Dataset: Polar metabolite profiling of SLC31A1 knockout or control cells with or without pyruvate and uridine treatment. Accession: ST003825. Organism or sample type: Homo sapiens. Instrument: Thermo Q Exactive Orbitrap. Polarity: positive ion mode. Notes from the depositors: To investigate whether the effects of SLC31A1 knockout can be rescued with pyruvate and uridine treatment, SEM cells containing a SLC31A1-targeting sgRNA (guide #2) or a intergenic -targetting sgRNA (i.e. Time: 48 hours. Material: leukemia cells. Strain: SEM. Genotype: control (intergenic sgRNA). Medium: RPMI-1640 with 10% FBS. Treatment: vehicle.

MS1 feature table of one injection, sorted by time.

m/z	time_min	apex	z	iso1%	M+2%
452.928	6.15	3.5e4	-	-	-
123.080	6.15	3.5e4	-	-	-
286.248	6.15	3.4e4	-	-	-
102.058	6.17	2.2e5	-	-	-
102.059	6.17	1.1e5	-	-	-
137.045	6.17	1.0e5	-	-	-
197.045	6.17	5.1e4	-	-	-
179.064	6.17	4.0e4	-	-	-
192.138	6.17	3.9e4	-	-	-
198.076	6.17	3.5e4	-	-	-
336.128	6.17	3.1e4	-	-	-
135.028	6.20	7.5e4	-	-	-
290.268	6.20	4.5e4	-	-	-
224.102	6.20	4.2e4	-	-	-
273.108	6.20	4.1e4	-	-	-
516.979	6.20	4.0e4	-	-	-
99.055	6.20	3.7e4	-	-	-
451.936	6.20	3.3e4	-	-	-
268.104	6.22	7.1e4	-	-	-
345.086	6.22	6.1e4	-	-	-
155.075	6.22	4.5e4	-	-	-
818.925	6.22	4.2e4	-	-	-
185.044	6.22	3.9e4	-	-	-
813.970	6.22	3.5e4	-	-	-
227.212	6.22	3.2e4	-	-	-
257.113	6.22	2.9e4	-	-	-
215.074	6.24	7.0e4	-	-	-
275.124	6.24	3.1e4	-	-	-
193.159	6.24	2.9e4	-	-	-
286.139	6.27	1.8e5	-	-	-
352.014	6.27	3.7e4	-	-	-
326.253	6.27	3.5e4	-	-	-
162.055	6.27	3.1e4	-	-	-
277.200	6.29	3.6e4	-	-	-
182.067	6.32	1.4e5	-	-	-
160.080	6.32	4.7e4	-	-	-
178.050	6.32	4.7e4	-	-	-
172.097	6.32	3.0e4	-	-	-
373.279	6.34	7.5e4	-	-	-
89.996	6.34	5.3e4	-	-	-
